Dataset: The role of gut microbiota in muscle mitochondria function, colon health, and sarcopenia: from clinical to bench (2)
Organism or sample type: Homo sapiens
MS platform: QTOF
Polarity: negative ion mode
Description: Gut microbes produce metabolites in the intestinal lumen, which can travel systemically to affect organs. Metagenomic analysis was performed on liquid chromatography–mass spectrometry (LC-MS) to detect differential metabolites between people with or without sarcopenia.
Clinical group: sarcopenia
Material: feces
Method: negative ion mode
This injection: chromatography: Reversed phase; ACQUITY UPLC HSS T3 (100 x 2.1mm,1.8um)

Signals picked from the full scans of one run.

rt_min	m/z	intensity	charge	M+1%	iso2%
1.81	147.045	1.7e3	-	-	-
1.81	143.071	1.2e3	-	-	-
1.81	579.145	9.3e2	-	-	-
1.81	103.055	4.9e2	-	-	-
1.81	141.017	4.2e2	-	-	-
1.82	389.156	1.2e3	-	-	-
1.82	213.076	8.7e2	-	-	-
1.82	258.061	4.1e2	-	-	-
1.82	222.030	3.8e2	-	-	-
1.82	203.886	3.6e2	-	-	-
1.83	258.145	6.8e2	-	-	-
1.83	185.045	5.4e2	-	-	-
1.83	516.182	5.0e2	-	-	-
1.83	534.182	4.8e2	-	-	-
1.83	246.075	4.5e2	-	-	-
1.83	279.019	2.8e2	-	-	-
1.83	425.068	4.5e2	-	-	-
1.83	384.934	3.3e2	-	-	-
1.84	572.113	7.4e2	-	-	-
1.84	115.040	6.1e2	-	-	-
1.84	113.062	3.0e2	-	-	-
1.85	175.061	9.3e2	-	-	-
1.85	187.108	9.0e2	-	-	-
1.85	427.136	2.9e2	-	-	-
1.86	82.030	3.2e2	-	-	-
1.87	301.104	1.6e3	-	-	-
1.87	414.036	4.2e2	-	-	-
1.87	210.899	3.2e2	-	-	-
1.87	125.036	3.1e2	-	-	-
1.87	196.062	2.7e2	-	-	-
1.87	173.082	1.1e3	-	-	-
1.87	117.056	9.0e2	-	-	-
1.87	405.918	6.3e2	-	-	-
1.87	389.992	6.2e2	-	-	-
1.87	152.035	4.7e2	-	-	-
1.87	392.966	4.4e2	-	-	-
1.87	383.989	4.0e2	-	-	-
1.87	339.051	3.9e2	-	-	-
1.87	97.961	3.6e2	-	-	-
1.87	289.092	2.3e2	-	-	-
1.88	161.986	1.0e3	-	-	-
1.88	130.943	4.6e2	-	-	-
1.88	283.092	3.3e2	-	-	-
1.88	108.045	3.2e2	-	-	-
1.89	259.129	7.3e2	-	-	-
1.89	231.135	7.1e2	-	-	-
1.89	201.124	6.4e2	-	-	-
1.89	123.045	4.7e2	-	-	-
1.90	259.131	7.1e2	-	-	-
1.91	124.041	5.1e2	-	-	-
1.91	184.884	3.0e2	-	-	-
1.92	539.139	6.6e2	-	-	-
1.92	372.129	6.4e2	-	-	-
1.92	317.106	6.0e2	-	-	-
1.92	156.103	4.7e2	-	-	-
1.92	173.045	1.1e3	-	-	-
1.92	240.051	8.8e2	-	-	-
1.92	595.140	6.4e2	-	-	-
1.93	214.880	3.5e2	-	-	-
1.93	571.136	3.3e2	-	-	-
1.94	288.156	5.4e2	-	-	-
1.95	166.865	2.6e2	-	-	-
1.96	222.023	4.2e2	-	-	-
1.97	183.066	7.3e2	-	-	-
1.97	334.932	3.4e2	-	-	-
1.97	167.908	2.8e2	-	-	-
1.97	358.976	6.5e2	-	-	-
1.97	309.074	5.7e2	-	-	-
1.97	141.017	4.1e2	-	-	-
1.97	154.052	3.4e2	-	-	-
1.97	180.067	3.3e2	-	-	-
1.97	116.929	3.3e2	-	-	-
1.97	393.892	3.1e2	-	-	-
1.98	563.150	1.2e3	-	-	-
1.98	90.986	1.1e3	-	-	-
1.98	187.061	3.5e2	-	-	-
1.98	121.923	3.0e2	-	-	-
1.99	188.036	4.8e2	-	-	-
2.01	144.045	1.3e3	-	-	-
2.01	161.082	6.6e2	-	-	-
2.02	229.155	1.2e3	-	-	-
2.02	223.064	5.9e2	-	-	-
2.02	158.847	2.9e2	-	-	-
2.02	131.035	1.3e3	-	-	-
2.02	224.057	8.0e2	-	-	-
2.02	267.091	6.1e2	-	-	-
2.02	318.923	4.0e2	-	-	-
2.02	441.153	3.5e2	-	-	-
2.03	87.045	1.0e3	-	-	-
2.03	281.248	3.1e2	-	-	-
2.03	238.072	3.0e2	-	-	-
2.04	259.130	1.3e3	-	-	-
2.04	214.072	5.6e2	-	-	-
2.04	235.064	4.8e2	-	-	-
2.04	330.166	4.2e2	-	-	-
2.05	161.045	1.2e3	-	-	-
2.05	187.061	3.0e2	-	-	-
2.05	514.892	2.8e2	-	-	-
2.06	89.025	7.2e2	-	-	-
2.06	124.891	4.1e2	-	-	-
2.06	453.149	4.1e2	-	-	-
2.07	297.084	6.2e2	-	-	-
2.07	204.066	2.9e2	-	-	-
2.07	303.019	2.5e2	-	-	-
2.07	248.057	9.3e2	-	-	-
2.07	367.013	2.5e2	-	-	-
2.08	80.966	3.8e2	-	-	-
2.09	199.061	4.4e2	-	-	-
2.09	353.087	3.2e2	-	-	-
2.10	450.029	1.2e3	-	-	-
2.10	331.085	7.6e2	-	-	-
2.10	240.038	5.8e2	-	-	-
2.10	223.843	5.1e2	-	-	-
2.10	203.832	3.1e2	-	-	-
2.11	187.012	7.9e2	-	-	-
2.11	114.056	7.3e2	-	-	-
2.11	257.065	4.7e2	-	-	-
2.11	376.006	4.4e2	-	-	-
2.12	289.111	6.4e2	-	-	-
2.12	77.966	3.1e2	-	-	-
2.13	239.055	5.8e2	-	-	-
2.13	383.080	5.0e2	-	-	-
2.13	429.906	4.6e2	-	-	-
2.13	431.905	4.5e2	-	-	-
2.13	145.862	4.4e2	-	-	-
2.13	384.934	3.2e2	-	-	-
2.14	203.056	1.2e3	-	-	-
2.14	269.066	1.1e3	-	-	-
2.14	955.967	2.4e2	-	-	-
2.15	285.055	7.5e2	-	-	-
2.15	305.043	4.5e2	-	-	-
2.15	366.128	3.7e2	-	-	-
2.17	117.056	1.2e3	-	-	-
2.17	236.056	5.7e2	-	-	-
2.17	393.893	3.6e2	-	-	-
2.17	241.920	5.6e2	-	-	-
2.17	453.150	3.0e2	-	-	-
2.18	221.093	5.2e2	-	-	-
2.18	203.886	3.6e2	-	-	-
2.19	216.088	8.0e2	-	-	-
2.19	115.041	3.4e2	-	-	-
2.19	97.960	3.4e2	-	-	-
2.20	256.976	8.2e2	-	-	-
2.20	269.113	7.6e2	-	-	-
2.20	376.947	6.3e2	-	-	-
2.20	374.949	5.5e2	-	-	-
2.20	302.171	4.9e2	-	-	-
2.20	142.087	4.7e2	-	-	-
2.20	311.114	3.3e2	-	-	-
2.20	195.933	2.9e2	-	-	-
2.20	983.989	2.6e2	-	-	-
2.21	315.065	4.0e2	-	-	-
2.21	365.125	3.4e2	-	-	-
2.21	316.151	2.7e2	-	-	-
2.22	189.077	8.9e2	-	-	-
2.22	235.065	7.9e2	-	-	-
2.22	189.858	4.5e2	-	-	-
2.22	383.080	2.8e2	-	-	-
2.23	187.061	6.3e2	-	-	-
2.23	281.247	2.7e2	-	-	-
2.24	142.033	1.4e3	-	-	-
2.24	185.082	8.1e2	-	-	-
2.25	186.023	9.9e2	-	-	-
2.25	192.958	4.5e2	-	-	-
2.25	210.901	2.9e2	-	-	-
2.26	297.108	5.8e2	-	-	-
2.26	201.024	4.0e2	-	-	-
2.26	141.017	3.4e2	-	-	-
2.26	97.961	2.7e2	-	-	-
2.27	323.080	1.5e3	-	-	-
2.27	313.078	6.7e2	-	-	-
2.27	178.050	6.6e2	-	-	-
2.27	184.883	3.1e2	-	-	-
2.27	162.056	5.0e2	-	-	-
2.27	251.032	3.9e2	-	-	-
2.27	279.053	3.1e2	-	-	-
2.27	220.847	2.5e2	-	-	-
2.28	227.139	3.3e2	-	-	-
2.29	158.082	1.7e3	-	-	-
2.29	433.153	1.1e3	-	-	-
2.29	154.014	3.8e2	-	-	-
2.29	384.934	3.8e2	-	-	-
2.30	365.972	6.5e2	-	-	-
2.30	304.103	5.2e2	-	-	-
2.30	367.969	4.1e2	-	-	-
2.30	403.946	3.5e2	-	-	-
2.31	254.066	1.3e3	-	-	-
2.31	277.084	5.3e2	-	-	-
2.31	209.082	4.6e2	-	-	-
2.32	249.080	1.4e3	-	-	-
2.32	124.041	1.0e3	-	-	-
2.32	344.903	7.1e2	-	-	-
2.32	346.899	6.5e2	-	-	-
2.32	360.843	4.2e2	-	-	-
2.32	166.866	3.0e2	-	-	-
2.32	269.066	2.6e2	-	-	-
2.32	156.012	1.7e3	-	-	-
2.32	180.029	1.6e3	-	-	-
2.32	211.047	1.4e3	-	-	-
2.32	453.197	5.5e2	-	-	-
2.32	243.896	3.9e2	-	-	-
2.33	406.135	1.3e3	-	-	-
2.33	137.024	4.3e2	-	-	-
2.33	116.929	3.7e2	-	-	-
2.34	362.840	3.6e2	-	-	-
2.35	253.119	6.9e2	-	-	-
2.36	337.021	1.7e3	-	-	-
2.36	216.124	1.6e3	-	-	-
2.37	243.135	7.0e2	-	-	-
2.38	116.050	4.2e2	-	-	-
2.38	955.969	2.8e2	-	-	-
2.39	330.166	5.0e2	-	-	-
2.39	201.077	4.3e2	-	-	-
2.40	167.033	9.7e2	-	-	-
2.40	331.118	2.5e2	-	-	-
2.40	514.892	2.4e2	-	-	-
2.41	305.892	1.6e3	-	-	-
2.41	307.889	1.4e3	-	-	-
2.41	271.912	9.9e2	-	-	-
2.41	81.035	9.3e2	-	-	-
2.41	229.155	1.1e3	-	-	-
2.41	309.886	4.4e2	-	-	-
2.42	317.106	7.0e2	-	-	-
2.42	189.019	3.8e2	-	-	-
2.42	115.040	2.8e2	-	-	-
2.43	200.030	1.1e3	-	-	-
2.43	255.936	3.0e2	-	-	-
2.44	323.080	1.4e3	-	-	-
2.44	187.061	1.4e3	-	-	-
2.44	189.077	9.4e2	-	-	-
2.44	155.072	6.5e2	-	-	-
2.44	235.064	6.0e2	-	-	-
2.44	185.045	4.0e2	-	-	-
2.46	431.904	8.8e2	-	-	-
2.46	429.907	7.8e2	-	-	-
2.46	253.092	3.9e2	-	-	-
2.46	158.082	4.0e2	-	-	-
2.46	243.896	3.9e2	-	-	-
2.47	403.171	1.3e3	-	-	-
2.47	201.888	4.7e2	-	-	-
2.47	214.879	2.9e2	-	-	-
2.48	99.045	7.3e2	-	-	-
2.48	265.074	5.8e2	-	-	-
2.48	145.862	4.2e2	-	-	-
2.50	253.111	5.8e2	-	-	-
2.50	203.832	3.4e2	-	-	-
2.50	80.965	2.6e2	-	-	-
2.50	157.863	2.5e2	-	-	-
2.51	180.831	3.0e2	-	-	-
2.51	622.194	6.3e2	-	-	-
2.51	222.077	5.2e2	-	-	-
2.52	305.909	1.3e3	-	-	-
2.52	225.075	9.8e2	-	-	-
2.52	201.029	8.2e2	-	-	-
2.52	285.977	7.5e2	-	-	-
2.52	291.984	7.2e2	-	-	-
2.52	99.082	6.4e2	-	-	-
2.52	95.050	6.0e2	-	-	-
2.52	340.061	5.6e2	-	-	-
2.52	327.947	5.6e2	-	-	-
2.52	294.955	5.6e2	-	-	-
2.52	316.025	5.1e2	-	-	-
2.52	83.051	4.6e2	-	-	-
2.52	271.930	4.5e2	-	-	-
2.53	303.913	1.3e3	-	-	-
2.53	263.020	8.7e2	-	-	-
2.53	228.049	7.8e2	-	-	-
2.53	269.102	6.2e2	-	-	-
2.53	301.059	4.3e2	-	-	-
2.53	268.943	4.3e2	-	-	-
2.53	199.061	3.9e2	-	-	-
2.54	144.047	4.0e2	-	-	-
2.56	453.197	6.2e2	-	-	-
2.56	223.061	4.7e2	-	-	-
2.56	210.900	2.9e2	-	-	-
2.57	129.056	1.1e3	-	-	-
2.57	221.068	4.8e2	-	-	-
2.58	455.169	5.3e2	-	-	-
2.58	521.200	3.2e2	-	-	-
2.58	214.880	2.7e2	-	-	-
2.59	365.135	6.9e2	-	-	-
2.59	277.130	4.6e2	-	-	-
2.59	220.846	3.3e2	-	-	-
2.60	324.022	1.2e3	-	-	-
2.60	189.076	9.0e2	-	-	-
2.60	345.102	4.5e2	-	-	-
2.60	198.907	2.3e2	-	-	-
2.61	311.070	1.4e3	-	-	-
2.61	195.069	1.1e3	-	-	-
2.61	249.080	9.7e2	-	-	-
2.61	197.903	3.1e2	-	-	-
2.61	97.960	2.3e2	-	-	-
2.62	243.172	1.2e3	-	-	-
2.62	269.913	5.1e2	-	-	-
2.64	243.896	4.4e2	-	-	-
2.65	466.167	5.5e2	-	-	-
2.66	313.140	3.8e2	-	-	-
2.66	501.138	3.7e2	-	-	-
2.67	235.101	1.6e3	-	-	-
2.67	155.107	5.4e2	-	-	-
2.67	213.150	4.7e2	-	-	-
2.67	255.936	2.8e2	-	-	-
2.67	157.863	2.6e2	-	-	-
2.68	320.134	8.3e2	-	-	-
2.68	382.004	7.0e2	-	-	-
2.68	384.001	4.6e2	-	-	-
2.68	212.056	4.6e2	-	-	-
2.68	487.127	3.4e2	-	-	-
2.69	325.007	1.2e3	-	-	-
2.69	327.913	3.8e2	-	-	-
2.69	81.953	2.4e2	-	-	-
2.70	187.861	7.1e2	-	-	-
2.70	203.886	3.1e2	-	-	-
2.71	215.084	4.1e2	-	-	-
2.71	145.051	1.4e3	-	-	-
2.71	169.077	1.2e3	-	-	-
2.71	259.072	4.0e2	-	-	-
2.72	101.061	5.5e2	-	-	-
2.72	124.891	3.6e2	-	-	-
2.72	130.943	3.3e2	-	-	-
2.72	97.960	2.8e2	-	-	-
2.73	219.124	3.9e2	-	-	-
2.74	368.091	1.3e3	-	-	-
2.74	357.214	3.8e2	-	-	-
2.74	345.101	3.2e2	-	-	-
2.74	363.941	3.1e2	-	-	-
2.75	222.831	6.2e2	-	-	-
2.75	201.889	4.8e2	-	-	-
2.75	232.974	3.9e2	-	-	-
2.76	149.061	7.6e2	-	-	-
2.76	94.030	7.0e2	-	-	-
2.76	196.062	5.1e2	-	-	-
2.76	239.056	4.9e2	-	-	-
2.76	203.092	4.5e2	-	-	-
2.76	195.139	1.0e3	-	-	-
2.76	299.149	9.1e2	-	-	-
2.76	191.035	4.5e2	-	-	-
2.76	193.050	4.1e2	-	-	-
2.77	221.046	9.7e2	-	-	-
2.77	266.103	4.1e2	-	-	-
2.77	203.886	3.7e2	-	-	-
2.77	237.040	3.2e2	-	-	-
2.78	123.045	3.8e2	-	-	-
2.79	317.106	7.7e2	-	-	-
2.79	353.196	4.5e2	-	-	-
2.80	388.117	3.3e2	-	-	-
2.80	220.847	3.3e2	-	-	-
2.81	365.134	5.6e2	-	-	-
2.81	983.989	2.5e2	-	-	-
2.81	183.093	4.5e2	-	-	-
2.81	229.098	4.2e2	-	-	-
2.82	199.097	8.9e2	-	-	-
2.82	343.198	7.0e2	-	-	-
2.82	273.088	5.8e2	-	-	-
2.82	223.063	4.5e2	-	-	-
2.83	145.051	9.3e2	-	-	-
2.83	316.187	5.0e2	-	-	-
2.83	361.094	4.5e2	-	-	-
2.84	455.169	5.1e2	-	-	-
2.85	514.891	2.5e2	-	-	-
2.85	157.863	2.4e2	-	-	-
2.86	253.107	9.2e2	-	-	-
2.86	138.056	8.5e2	-	-	-
2.86	293.150	6.8e2	-	-	-
2.86	356.146	6.0e2	-	-	-
2.86	166.866	3.3e2	-	-	-
2.86	300.193	9.1e2	-	-	-
2.86	245.093	5.2e2	-	-	-
2.87	358.198	8.5e2	-	-	-
2.87	233.102	8.3e2	-	-	-
2.87	286.177	8.0e2	-	-	-
2.88	225.076	4.1e2	-	-	-
2.88	184.883	3.5e2	-	-	-
2.88	393.892	3.3e2	-	-	-
2.88	472.242	2.9e2	-	-	-
2.89	232.975	3.7e2	-	-	-
2.89	197.903	3.6e2	-	-	-
2.90	80.966	6.7e2	-	-	-
2.90	245.894	2.7e2	-	-	-
2.90	181.839	2.4e2	-	-	-
2.91	179.841	6.0e2	-	-	-
2.91	504.175	4.9e2	-	-	-
2.91	489.152	3.6e2	-	-	-
2.91	214.879	3.5e2	-	-	-
2.91	356.125	5.7e2	-	-	-
2.92	437.155	1.1e3	-	-	-
2.92	130.944	2.5e2	-	-	-
2.93	261.088	5.4e2	-	-	-
2.93	135.046	4.8e2	-	-	-
2.94	239.056	1.2e3	-	-	-
2.94	215.083	1.1e3	-	-	-
2.94	237.040	6.3e2	-	-	-
2.94	193.050	6.2e2	-	-	-
2.94	149.060	5.5e2	-	-	-
2.94	230.139	4.5e2	-	-	-
2.94	187.098	4.3e2	-	-	-
2.94	249.078	3.5e2	-	-	-
2.96	270.099	1.1e3	-	-	-
2.96	366.887	8.2e2	-	-	-
2.96	251.031	7.7e2	-	-	-
